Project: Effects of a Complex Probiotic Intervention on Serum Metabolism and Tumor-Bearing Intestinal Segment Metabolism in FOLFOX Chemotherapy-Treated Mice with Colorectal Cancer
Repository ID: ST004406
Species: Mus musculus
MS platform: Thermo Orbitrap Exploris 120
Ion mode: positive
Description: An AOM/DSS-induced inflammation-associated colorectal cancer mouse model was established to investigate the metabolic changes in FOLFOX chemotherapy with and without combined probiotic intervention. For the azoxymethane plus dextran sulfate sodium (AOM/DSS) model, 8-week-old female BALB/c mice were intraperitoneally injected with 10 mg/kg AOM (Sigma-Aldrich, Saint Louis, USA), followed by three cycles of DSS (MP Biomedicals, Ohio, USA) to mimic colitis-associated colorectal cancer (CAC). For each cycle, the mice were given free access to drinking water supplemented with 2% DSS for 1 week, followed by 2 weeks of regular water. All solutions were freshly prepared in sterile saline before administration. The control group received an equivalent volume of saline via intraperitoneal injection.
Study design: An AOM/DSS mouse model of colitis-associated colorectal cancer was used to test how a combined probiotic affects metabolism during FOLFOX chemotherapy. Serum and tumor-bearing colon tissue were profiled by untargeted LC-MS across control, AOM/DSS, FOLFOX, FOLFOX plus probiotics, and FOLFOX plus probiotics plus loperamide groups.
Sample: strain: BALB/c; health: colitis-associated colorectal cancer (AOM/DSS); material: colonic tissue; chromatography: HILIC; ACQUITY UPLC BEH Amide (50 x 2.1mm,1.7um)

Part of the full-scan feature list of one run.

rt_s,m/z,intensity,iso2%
45,167.093,3.4e5,-
45,189.087,3.3e5,-
45,509.288,3.0e5,-
45,140.082,2.8e5,-
45,731.607,2.7e5,-
46,177.087,3.1e6,-
46,251.077,1.9e6,-
46,212.118,4.4e5,-
46,120.065,3.8e5,-
46,81.045,3.8e5,-
46,799.566,3.2e5,-
46,842.628,3.0e5,-
46,372.274,2.8e5,-
47,217.118,2.1e6,-
47,187.107,9.4e5,-
47,159.076,8.3e5,-
47,337.237,6.5e5,-
47,664.490,5.0e5,-
47,430.404,4.4e5,-
47,305.185,3.3e5,-
47,248.114,1.3e6,-
47,175.086,4.2e5,-
47,802.592,4.0e5,-
47,152.070,3.5e5,-
47,801.582,2.9e5,-
47,312.217,2.9e5,-
47,650.475,2.9e5,-
47,130.086,2.7e5,-
47,868.643,2.6e5,-
48,242.284,1.6e6,-
48,232.129,1.5e6,-
48,169.076,1.2e6,-
48,166.049,1.1e6,-
48,774.564,9.6e5,-
48,282.119,7.4e5,-
48,426.357,5.0e5,-
48,511.302,3.9e5,-
48,99.091,2.6e5,-
49,274.274,2.3e6,-
49,344.212,1.8e6,-
49,200.237,9.1e5,-
49,214.118,8.8e5,-
49,215.102,5.6e5,-
49,400.305,5.2e5,-
49,513.318,4.8e5,-
49,167.081,4.5e5,-
49,822.537,4.0e5,-
49,189.066,4.0e5,-
49,286.310,6.8e5,-
49,701.561,5.5e5,-
49,776.575,4.3e5,-
49,174.022,3.7e5,-
49,440.300,3.5e5,-
50,145.072,2.1e6,-
50,116.045,5.7e5,-
50,73.040,4.8e5,-
51,199.080,2.1e6,-
51,108.055,2.1e6,-
51,248.124,8.1e5,-
51,215.054,7.8e5,-
51,173.071,6.6e5,-
51,97.076,5.9e5,-
51,102.066,4.6e5,-
51,97.039,3.2e5,-
51,177.098,2.8e5,-
51,129.102,2.8e5,-
51,197.064,2.4e6,-
51,103.050,1.2e6,-
51,213.038,5.9e5,-
51,149.071,5.4e5,-
51,191.081,5.0e5,-
51,118.086,4.6e5,-
51,115.050,4.6e5,-
51,100.076,4.4e5,-
51,125.071,4.2e5,-
51,88.076,4.1e5,-
51,85.040,4.1e5,-
51,388.269,3.4e5,-
51,200.128,3.2e5,-
51,167.048,2.9e5,-
52,235.119,2.1e6,-
52,181.028,1.1e6,-
52,400.342,7.5e5,-
52,303.166,5.7e5,-
52,128.082,5.0e5,-
52,326.090,4.6e5,-
52,183.061,4.2e5,-
52,317.182,4.0e5,-
52,210.112,3.2e5,-
52,218.092,3.1e5,-
52,214.253,3.0e5,-
53,307.201,1.6e6,-
53,180.087,1.0e6,-
53,290.134,7.2e5,-
53,258.144,4.8e5,-
53,129.066,3.9e5,-
53,350.232,3.0e5,-
53,487.293,2.9e5,-
53,260.160,9.7e5,-
53,448.378,6.0e5,-
53,566.332,5.3e5,-
53,357.278,4.4e5,-
53,104.070,3.9e5,-
53,331.196,3.9e5,-
53,151.123,3.1e5,-
53,104.992,2.6e5,-
54,154.097,2.2e6,-
54,110.071,6.2e5,-
54,877.579,4.5e5,-
54,393.225,3.1e5,-
55,201.087,3.5e6,-
55,262.139,1.7e6,-
55,335.221,9.6e5,-
55,371.229,7.9e5,-
55,317.211,7.3e5,-
55,313.154,5.6e5,-
55,125.038,5.4e5,-
55,240.095,5.2e5,-
55,256.069,4.0e5,-
55,258.279,3.3e5,-
55,252.109,3.0e5,-
55,175.086,2.8e5,-
55,288.155,2.4e6,-
55,507.269,1.7e6,-
55,523.243,1.4e6,8
55,449.266,1.1e6,-
55,313.273,9.5e5,-
55,530.345,8.2e5,-
55,273.091,5.7e5,-
55,251.102,5.3e5,-
55,172.206,4.2e5,-
55,502.313,2.9e5,-
55,169.060,2.7e5,-
55,357.213,2.6e5,-
56,170.092,1.8e6,-
56,407.240,1.1e6,-
56,423.214,6.2e5,-
56,140.118,4.8e5,-
56,212.103,4.1e5,-
56,172.108,2.9e5,-
56,278.134,2.7e5,-
56,326.111,2.7e5,-
57,355.249,3.8e5,-
57,446.399,3.4e5,-
57,199.999,3.0e5,-
57,248.124,6.7e5,-
57,271.140,3.1e5,-
57,361.208,2.9e5,-
58,283.103,7.3e5,-
58,122.081,4.4e5,-
58,321.059,3.3e5,-
58,150.066,3.0e5,-
58,157.097,2.9e5,-
58,594.413,2.8e5,-
59,165.051,1.8e6,-
59,151.061,1.4e6,-
59,74.060,7.1e5,-
59,188.201,2.8e5,-
59,126.102,2.8e5,-
59,177.066,2.7e5,-
59,244.129,2.6e6,14
59,119.081,7.8e5,-
59,463.282,3.2e5,-
60,272.160,2.0e6,-
60,150.112,1.6e6,-
60,140.002,9.9e5,-
60,142.035,2.8e5,-
60,88.050,2.7e5,-
61,158.165,6.9e5,-
61,199.001,4.4e5,-
61,124.024,3.4e5,-
61,232.129,3.2e6,-
61,70.029,9.5e5,-
61,375.130,5.9e5,-
61,87.055,4.7e5,-
61,120.055,2.7e5,-
62,184.064,9.9e5,-
62,270.085,6.9e5,-
62,254.111,6.5e5,-
62,350.211,3.6e5,-
62,229.091,3.2e5,-
62,239.102,3.0e5,-
62,468.406,2.7e5,-
62,409.199,2.6e5,-
63,331.205,2.6e6,4
63,262.140,1.2e6,-
63,416.300,6.8e5,-
63,211.108,3.5e5,-
63,180.102,3.4e5,-
63,305.153,3.3e5,-
63,229.118,3.0e5,-
63,466.329,2.9e5,-
63,323.109,2.8e5,-
63,245.113,2.7e5,-
63,245.065,2.7e5,-
63,250.093,1.2e6,-
63,114.091,3.9e5,-
63,202.216,3.8e5,-
63,157.072,3.4e5,-
63,650.439,2.8e5,-
63,326.215,2.8e5,-
64,285.098,3.6e5,-
64,156.984,2.6e5,-
65,741.098,6.5e5,-
65,731.999,6.2e5,-
65,739.101,5.4e5,-
65,79.008,5.3e5,-
65,79.452,5.0e5,-
65,79.230,4.9e5,-
65,737.990,3.7e5,-
65,730.002,3.2e5,-
65,716.024,3.0e5,-
65,737.104,2.8e5,-
65,720.019,2.7e5,-
65,745.092,2.6e5,-
65,204.097,4.0e5,-
65,267.058,2.8e5,-
66,236.113,2.1e6,-
66,204.086,1.4e6,-
66,733.996,6.9e5,-
66,743.095,4.9e5,-
66,718.021,3.4e5,-
67,340.047,3.0e6,-
67,707.075,2.2e6,-
67,245.076,1.8e6,-
67,336.053,1.8e6,-
67,342.044,1.2e6,-
67,446.053,1.0e6,-
67,735.993,6.1e5,-
67,289.041,5.1e5,-
67,186.076,4.9e5,-
67,90.091,3.5e5,-
67,442.059,3.1e5,-
67,675.094,2.6e5,-
67,285.047,2.3e6,-
67,84.081,2.3e6,-
67,113.034,2.0e6,-
67,287.044,1.5e6,-
67,283.050,1.4e6,-
67,721.055,1.2e6,-
67,79.230,9.2e5,-
67,444.056,8.9e5,-
67,499.057,8.0e5,-
67,79.008,7.9e5,-
67,552.059,7.2e5,-
67,79.452,7.1e5,-
67,497.060,6.8e5,-
67,658.066,6.6e5,-
67,660.063,6.2e5,-
67,501.054,6.2e5,-
67,393.050,5.9e5,-
67,448.050,5.8e5,-
67,873.074,5.6e5,-
67,554.057,5.3e5,40
67,391.053,5.3e5,-
67,662.060,4.8e5,-
67,605.062,4.6e5,94
67,551.061,4.1e5,-
67,262.103,4.0e5,-
67,550.062,4.0e5,-
67,78.786,4.0e5,-
67,79.674,3.8e5,-
67,656.069,3.4e5,-
67,286.103,3.3e5,-
67,344.041,2.9e5,-
67,503.051,2.9e5,-
67,395.047,2.7e5,-
67,664.057,2.6e5,-
67,315.106,2.6e5,-
68,86.060,1.0e6,-
68,871.078,2.9e5,-
69,114.066,2.1e6,-
70,138.043,2.7e6,-
71,257.113,4.0e5,-
71,210.134,8.6e5,-
71,820.525,3.5e5,-
71,551.320,2.9e5,-
72,529.338,1.6e6,-
72,1194.089,9.4e5,-
72,1192.092,7.7e5,-
72,1196.085,7.2e5,-
72,181.009,4.9e5,-
72,804.551,4.7e5,-
72,168.051,3.2e5,-
72,510.451,3.2e5,-
72,570.457,2.8e5,-
72,244.079,2.6e5,-
73,311.040,1.0e6,-
73,1198.082,5.0e5,-
73,446.399,3.8e5,-
73,200.078,3.4e5,-
73,566.381,3.2e5,-
73,137.054,2.2e6,-
73,137.056,1.7e6,-
73,409.122,4.5e5,-
73,227.125,3.8e5,-
73,572.334,3.7e5,-
73,567.143,3.4e5,-
73,160.024,3.3e5,-
73,183.101,2.8e5,-
73,540.447,2.8e5,-
74,119.035,1.9e6,-
74,137.002,9.8e5,-
74,115.063,6.7e5,-
74,110.035,5.9e5,-
74,160.061,3.3e5,-
74,251.101,2.8e5,-
74,175.999,2.8e5,-
74,819.072,2.8e5,-
75,404.142,2.8e6,-
75,805.554,3.0e5,-
75,211.996,2.8e5,-
75,137.031,1.3e6,-
75,248.124,9.6e5,-
76,137.058,7.1e5,-
76,1190.094,4.9e5,-
76,178.072,4.7e5,-
76,227.970,4.4e5,-
77,137.004,7.9e5,-
77,114.069,5.3e5,-
79,180.032,1.6e6,-
80,177.043,3.4e6,-
80,179.040,3.3e6,-
80,181.037,1.2e6,-
80,257.062,8.4e5,-
80,261.088,8.1e5,-
80,277.062,7.1e5,-
80,79.452,6.8e5,-
80,731.999,5.9e5,-
80,344.041,4.2e5,-
80,215.102,4.1e5,-
80,716.024,2.9e5,-
81,331.205,3.5e6,-
81,143.081,1.6e6,-
81,154.072,8.9e5,-
81,258.108,8.5e5,-
81,733.996,7.0e5,-
81,256.069,5.3e5,-
81,739.101,5.2e5,-
81,218.113,4.8e5,-
81,743.095,4.3e5,-
81,737.990,3.8e5,-
81,510.355,3.6e5,-
81,415.208,3.5e5,-
81,394.146,3.3e5,-
81,506.420,3.3e5,-
81,162.055,2.9e5,-
81,508.435,2.8e5,-
81,279.170,3.5e6,-
81,482.421,2.0e6,-
81,530.287,1.2e6,-
81,343.295,1.2e6,-
81,162.066,9.5e5,-
81,241.129,6.4e5,-
81,504.404,6.3e5,-
81,750.542,6.1e5,-
81,196.983,5.5e5,-
81,297.126,5.3e5,-
81,554.287,5.0e5,-
81,240.095,4.8e5,-
81,311.040,4.5e5,-
81,181.009,4.4e5,-
81,286.080,4.2e5,-
81,170.092,4.2e5,-
81,725.528,4.0e5,-
81,156.984,3.8e5,-
81,302.088,3.7e5,-
81,821.529,3.7e5,-
81,248.149,3.2e5,-
81,256.129,2.6e5,-
82,139.050,2.0e6,-
82,832.583,4.7e5,-
82,121.039,4.6e5,-
82,466.389,3.5e5,-
82,749.531,2.7e5,-
83,258.144,2.9e6,-
83,476.373,2.0e6,-
83,480.404,1.8e6,-
83,128.143,6.7e5,-
83,140.118,4.7e5,-
83,352.165,4.6e5,-
83,533.324,4.4e5,-
83,508.303,3.9e5,-
83,341.243,3.5e5,-
83,167.081,3.3e5,-
83,120.055,2.6e5,-
83,440.373,1.3e6,-
83,478.389,8.5e5,-
83,472.342,8.0e5,-
83,296.100,7.2e5,-
83,820.525,6.8e5,-
83,280.127,5.5e5,-
83,805.555,4.8e5,-
83,752.557,3.5e5,-
83,464.373,3.0e5,-
83,127.123,2.9e5,-
83,416.300,2.9e5,-
83,231.058,2.9e5,-
84,253.093,7.3e5,-
84,87.055,4.9e5,-
